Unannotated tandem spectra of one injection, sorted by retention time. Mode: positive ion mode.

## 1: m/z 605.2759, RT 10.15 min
strong (>30%): 605.276
medium (5-30%): 533.256 474.244 487.245 473.247 415.186 475.246 532.237 402.190 432.241 475.208 157.103 534.614 276.204 531.236 558.535 309.135 391.056 472.227 535.057
weak (<5%): 447.211 534.240 387.164 417.177 476.218 505.285 301.111 435.176

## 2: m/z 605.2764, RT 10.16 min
strong (>30%): 605.272
medium (5-30%): 429.199 487.243 505.247 445.197 533.240 603.396 474.242 531.231 459.207 516.261 473.739 534.252 80.948 187.126 415.383 473.237 228.127 346.758 461.222 457.190 489.276 546.076 598.688 268.975 431.213 475.277 576.045

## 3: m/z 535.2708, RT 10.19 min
strong (>30%): 535.271
medium (5-30%): 420.222 405.206 419.221 507.262 508.269 533.253 421.226 434.243 435.255 80.947 433.195 435.229 447.211 391.185 250.016 371.165 89.057 389.169 519.262 285.213 361.156 390.167 436.255 532.649
weak (<5%): 472.346 284.100 433.235

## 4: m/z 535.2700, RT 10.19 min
strong (>30%): 535.271
medium (5-30%): 447.216 434.250 419.223 405.210
weak (<5%): 448.223 433.202 406.213 507.271 420.226 436.253 533.173 435.265 335.300 508.275 532.862 470.211 389.188 459.247 145.043 258.107 433.245 388.907 506.227 532.382 370.670 435.233 421.237

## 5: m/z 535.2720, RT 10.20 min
strong (>30%): 535.271
medium (5-30%): 447.218 434.250
weak (<5%): 419.225 507.269 433.203 435.250 405.205 434.205 463.288 436.253 461.239 508.286 404.197 432.187 421.231 448.228 448.269 406.208 403.191 420.208 418.239 533.163 405.234 506.222 431.180 419.185 282.255

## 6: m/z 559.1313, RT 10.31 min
strong (>30%): 559.130
weak (<5%): 373.099 223.064 357.064 299.084 371.105 287.003 75.046 522.914 175.128 374.095 303.025 374.122 403.208 173.913 300.068 391.151 446.096 557.344 209.018 225.069 226.043 372.106 301.060 371.071 407.855 224.054 225.038

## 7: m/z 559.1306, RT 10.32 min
strong (>30%): 559.132
medium (5-30%): 373.098
weak (<5%): 223.064 371.101 357.062 374.105 356.070 299.059 298.089 225.054 301.066 227.038 372.103 300.061 224.070 375.098 226.045

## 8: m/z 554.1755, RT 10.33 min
strong (>30%): 223.064 371.104 299.063 225.044 285.011 355.070 224.065 372.106
medium (5-30%): 373.099 297.085 266.999 227.040 207.034 287.003 226.044 356.064 300.062 281.047 286.008 357.056 209.009 196.971 359.036 266.019 301.061 302.064 92.058 248.987

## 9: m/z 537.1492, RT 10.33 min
strong (>30%): 355.067 371.103 285.011 225.044 223.063 299.062 372.108
medium (5-30%): 356.070 207.030 373.091 266.997 357.070 281.050 224.063 297.081 283.027 300.063 301.060 286.008 287.004 268.984 91.058 226.043 535.270 282.046 303.023 359.031 284.024

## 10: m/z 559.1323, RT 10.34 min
strong (>30%): 559.132
weak (<5%): 373.100 372.099 371.104 223.064 225.055 374.097 357.065 227.039 301.058 356.063 297.080 298.080 299.078 299.058 300.062 302.058 224.065

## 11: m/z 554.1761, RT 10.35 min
strong (>30%): 371.103 355.068 225.044 299.061 223.064 372.102
medium (5-30%): 297.081 226.044 267.000 224.065 356.074 300.065 283.031 285.011 373.099 227.030 207.032 281.053 303.018 286.008 191.005 268.976 149.041 298.090 287.003 374.099 342.874 209.009

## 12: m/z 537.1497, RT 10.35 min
strong (>30%): 371.101 355.069 223.064 225.045 372.106 356.072 299.062 357.074 285.007
medium (5-30%): 373.104 300.061 224.067 281.048 167.056 267.000 374.104 207.031 301.073 226.046 227.042 504.109 283.042 269.006 446.137 287.007 209.022 91.059 266.023

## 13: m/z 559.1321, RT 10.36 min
strong (>30%): 559.131
weak (<5%): 371.103 373.101 372.100 299.059 223.066 298.081 225.067 285.007 374.106 301.057 224.068 225.041 375.092 543.732 556.444 545.235 226.062 504.382 357.066 173.995 186.126 208.045 357.045 372.052 555.910

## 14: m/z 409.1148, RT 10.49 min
strong (>30%): 409.115
medium (5-30%): 173.988 368.016 185.020 302.066 80.947 151.081 227.065 215.131 300.070 226.056 228.044 371.189 381.213
weak (<5%): 212.994

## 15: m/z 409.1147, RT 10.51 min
strong (>30%): 409.116
medium (5-30%): 237.983 203.027 227.039 233.043 372.209 253.075 310.120
weak (<5%): 299.127

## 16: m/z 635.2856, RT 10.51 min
strong (>30%): 635.283
medium (5-30%): 475.214 446.210 431.180 576.266 575.271 519.195 474.217 269.108 602.961 447.209 417.176 607.275 632.442 402.149 404.734 491.204 373.155 476.188 505.217 459.194 535.232 414.189 499.864 577.211 291.170
weak (<5%): 96.991 350.165

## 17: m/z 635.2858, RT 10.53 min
strong (>30%): 635.281
medium (5-30%): 575.264 607.294 101.057 326.150 493.221 267.090 475.463 509.405 616.858 419.215 431.171 447.210 396.674 498.708 501.219 508.422 549.734 576.288 401.781 446.215 547.258 593.729 609.274 204.178 343.128 458.214 476.236

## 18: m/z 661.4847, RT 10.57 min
strong (>30%): 661.487
medium (5-30%): 327.076 495.259 383.143 496.279 251.048 439.202
weak (<5%): 607.363 598.693 530.618 551.328 358.337 447.297 449.945 534.411 423.770 613.281 552.330 600.215 535.003 440.214 564.990 608.392 658.347 553.335

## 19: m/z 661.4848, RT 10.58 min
strong (>30%): 661.491 495.266
medium (5-30%): 383.144 496.281 607.402 551.331 552.334 327.083 607.356 647.445 188.996 493.189 534.386 570.364 587.466 235.992 440.155 384.145 598.891 421.082 593.405 432.674 439.198 347.784 642.506 344.227

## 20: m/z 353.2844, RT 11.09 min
strong (>30%): 353.285 331.302
medium (5-30%): 351.257 332.302 75.016 131.087 121.074 135.118 85.045 332.922

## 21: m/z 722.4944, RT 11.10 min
strong (>30%): 685.436 686.441
medium (5-30%): 495.266 551.326 663.450 439.200 664.465 383.140
weak (<5%): 607.396 327.073

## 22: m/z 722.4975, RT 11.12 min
strong (>30%): 685.436
medium (5-30%): 495.270 686.443 663.454 551.332 327.076 607.402 383.140 439.211 665.460
weak (<5%): 496.268 664.461

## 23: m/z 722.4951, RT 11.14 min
strong (>30%): 685.434
medium (5-30%): 686.438 664.451 663.460 495.255 551.330 383.139 439.210 608.401
weak (<5%): 665.462 660.003

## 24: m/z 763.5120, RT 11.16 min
strong (>30%): 101.068
medium (5-30%): 232.030 438.379 667.483 102.072 325.129 641.440 663.425 210.049 630.271 496.285 569.392 447.267 327.070 685.435 723.935 661.382 318.236 746.202

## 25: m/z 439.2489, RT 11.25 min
strong (>30%): 439.250
medium (5-30%): 390.208 389.709
weak (<5%): 361.682 426.328 288.160 181.123 381.704 308.150 412.321 328.041 412.179 228.877 355.169 369.273 354.181 433.708 390.705 391.203 179.179 285.889 176.934 123.072 380.709 251.180 435.468 158.995 320.015

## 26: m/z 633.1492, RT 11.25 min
strong (>30%): 633.151
medium (5-30%): 225.038 372.108 284.027 226.028 355.059 356.062 373.078 373.115 226.059 227.043 287.007 301.066 351.247 361.028 200.867 290.021 630.211
weak (<5%): 223.066 345.993 471.807 371.094 299.040

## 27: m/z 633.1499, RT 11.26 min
strong (>30%): 633.150
weak (<5%): 371.099 372.103 373.099 374.105 357.071 447.116 356.073 286.997 301.033 224.061 355.071 300.057 226.043 375.106 223.067 445.116 299.069 268.984 431.083 355.103 358.059 227.053 297.090 621.394 298.074 169.049 564.901

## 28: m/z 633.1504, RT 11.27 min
strong (>30%): 633.151
weak (<5%): 373.103 372.104 371.103 223.063 357.066 224.064 356.073 225.046 225.061 355.064 299.066 285.008 447.124 300.063 226.042 287.004 301.064 374.094 297.083 227.041 430.088 431.078 358.067 208.029 267.997 91.054 282.053

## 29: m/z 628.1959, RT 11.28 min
strong (>30%): 371.101 355.069 285.010 225.042 299.063 223.064 372.100
medium (5-30%): 267.003 445.121 356.073 373.098 300.060 297.084 281.052 359.028 357.082 429.095 301.056 209.015 287.006 226.046 268.998 283.031 446.120 286.009 265.021 360.019 167.055

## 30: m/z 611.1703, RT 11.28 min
strong (>30%): 371.103 355.071 285.009 223.065 356.073 225.040 299.063 373.098 267.001 372.097 445.116
medium (5-30%): 224.066 297.079 359.040 268.981 227.041 149.044 357.062 226.046 303.028 300.074 446.122 284.029 227.016 283.036 207.031 431.091 281.055

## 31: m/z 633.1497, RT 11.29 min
strong (>30%): 633.151
weak (<5%): 373.097 372.104 371.102 225.044 223.065 299.079 227.037 357.062 447.112 267.000 374.086 355.077 115.995 285.008 376.094 298.089 448.124 445.131 304.022 226.044 359.026 330.239 431.094 301.080 301.056

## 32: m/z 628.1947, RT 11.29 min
strong (>30%): 299.066 355.067 371.107 285.007 225.043 223.063 445.119 359.026 356.069 281.050 300.063
medium (5-30%): 301.059 372.074 372.102 429.086 297.078 225.067 373.111 357.071 287.008 267.007 286.001 207.026 268.979 265.016 220.947 226.042 430.095

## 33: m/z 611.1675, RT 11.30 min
strong (>30%): 355.067 371.096 285.006 299.060
medium (5-30%): 429.091 227.019 609.428 286.006 297.081 266.999 356.072 281.054 373.105 285.036 342.998 430.089 206.996 225.044 225.066 496.101 228.023 250.969 210.989 303.017 328.959 167.055 223.063 359.030

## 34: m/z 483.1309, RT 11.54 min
strong (>30%): 483.136
medium (5-30%): 202.098 239.096 169.031 122.099 413.271 227.060 427.236 299.056 225.036
weak (<5%): 301.056 374.110 149.037 358.066

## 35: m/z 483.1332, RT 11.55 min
strong (>30%): 483.135
medium (5-30%): 371.090 197.071 395.779
weak (<5%): 374.055 298.095 125.033 300.058 285.134 223.027 165.982 228.059 285.011 373.086 273.933

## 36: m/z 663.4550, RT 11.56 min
strong (>30%): 663.462 607.402 495.258 383.139 439.202
medium (5-30%): 496.274 327.069 552.334 608.395 551.349 440.218 337.124 384.150 607.500 272.121 413.273 607.623 171.080 136.063 80.946 553.332 606.294 275.151 551.310 439.149 495.171 495.312 606.019

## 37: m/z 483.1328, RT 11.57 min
strong (>30%): 483.137
medium (5-30%): 359.223 436.286 241.104 477.196 215.995 357.057 400.236 422.777 330.109
weak (<5%): 479.355

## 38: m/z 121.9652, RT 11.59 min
strong (>30%): 121.966
medium (5-30%): 121.937

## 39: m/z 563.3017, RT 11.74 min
strong (>30%): 563.307
medium (5-30%): 447.217 447.255 535.309 418.213 433.200
weak (<5%): 322.156 560.404 536.399 377.165 462.242 448.216 542.763 179.023 281.061 404.184 449.225 463.249 438.242 535.220 125.030 208.101 311.175 341.201 526.971 541.271 507.245 520.220

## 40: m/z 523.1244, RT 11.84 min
strong (>30%): 523.128
medium (5-30%): 390.817 464.265 361.028 87.975 167.050 481.807 193.906 75.041 184.863 508.394 109.101 405.150 433.099 174.009 323.950 465.784 519.738
weak (<5%): 428.955

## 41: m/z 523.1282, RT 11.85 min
strong (>30%): 523.130
medium (5-30%): 215.995 223.074 299.074 322.964 503.102 285.051 82.943 489.118
weak (<5%): 290.188 306.906 389.186 290.827 218.082 282.122 363.008 320.779 275.919 443.327 257.052 283.260 393.822 488.116 502.855 209.007 343.893 457.362 521.325

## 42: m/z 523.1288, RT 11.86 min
strong (>30%): 523.128
medium (5-30%): 519.405 168.034 242.979 333.103 520.397 305.969
weak (<5%): 225.048 311.883 441.130 445.141 485.440 211.007 386.929 497.269 108.999 502.601 82.944 261.908 132.986 498.369 453.953 503.398 295.891 481.869 125.979 375.280 480.980

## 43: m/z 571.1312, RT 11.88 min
strong (>30%): 571.132
medium (5-30%): 543.089 505.112 81.028 115.112
weak (<5%): 173.152 214.162 301.059 185.135 277.110 501.330 300.059 117.092 164.046 539.175 247.186 437.879 545.100 447.980 514.943 523.356 243.176 283.054 327.067 346.958 443.295 517.143 532.327

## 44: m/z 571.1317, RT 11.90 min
strong (>30%): 571.128
weak (<5%): 346.968 237.984 301.049 115.113 175.129 400.299 543.088 389.772 116.109 381.008 545.103 241.070 321.242 506.087 310.254 346.785 505.109 562.705 325.842

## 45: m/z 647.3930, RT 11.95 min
strong (>30%): 647.391 645.476
weak (<5%): 645.432 256.197 81.033 184.876 200.134 216.002 209.120 208.912 572.825 389.247 589.824 128.013 556.032 307.833 549.860 335.073 631.634 317.906 474.832 518.414 626.406 644.449 386.223 441.296 548.663 610.158

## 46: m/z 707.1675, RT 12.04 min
strong (>30%): 707.168
medium (5-30%): 372.105
weak (<5%): 373.090 357.062 355.064 223.059 371.098 227.043 297.077 431.088 285.012 299.061 265.032 356.083 705.487 226.040 167.056 341.039 150.047 357.898 267.999 269.001 197.971 430.104 359.068 389.952 429.098 323.219

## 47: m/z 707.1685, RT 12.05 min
strong (>30%): 707.169
weak (<5%): 373.101 299.069 371.102 357.069 226.042 300.063 301.058 356.076 431.089 225.046 355.068 287.004 372.105 430.087 223.065 297.078 224.061 375.082 286.009 227.037 360.023 361.035 446.121 285.013 448.133 432.088 343.011

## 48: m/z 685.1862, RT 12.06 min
strong (>30%): 355.069 359.030 223.063 372.108 225.044 371.103 299.058 285.009 300.063 429.083 445.114 267.001 446.119 175.137
medium (5-30%): 239.100 283.038 360.029 207.034 342.017 91.057 149.043 167.054 226.038 356.082 430.089 448.114 209.008 358.063

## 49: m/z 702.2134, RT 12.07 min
strong (>30%): 299.064 225.044 355.067 371.100 223.057 359.029 445.118 285.012 297.089
medium (5-30%): 283.028 374.090 429.087 446.121 372.106 356.074 360.034 430.086 447.105 281.051 357.071 286.013 359.058 373.108 300.059 303.065 342.998 298.085 361.022

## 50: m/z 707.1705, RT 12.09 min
strong (>30%): 707.166
weak (<5%): 373.111 705.483 447.117 358.076 371.103 287.005 355.073 207.036 677.947 359.040 357.066 429.103 431.070 550.073 445.119 372.106 209.010 283.034 299.066 228.041 633.919 433.116 446.158 224.066 225.040 247.052 285.018

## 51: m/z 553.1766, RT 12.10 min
strong (>30%): 553.173
medium (5-30%): 550.630 551.644 530.001 537.489 203.010 549.340
weak (<5%): 177.026 311.210 550.896 373.965 534.406 511.351 528.980 215.998 528.747 282.279 350.962 385.740 549.677 334.286 428.982 535.517 547.077 162.909 254.270 256.195 488.348

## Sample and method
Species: Citrus sinensis
Instrument: maXis 4G
Preparation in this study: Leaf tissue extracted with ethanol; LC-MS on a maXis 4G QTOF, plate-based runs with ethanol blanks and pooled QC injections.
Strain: Valencia orange
Material: leaf
Extract: ethanol
Data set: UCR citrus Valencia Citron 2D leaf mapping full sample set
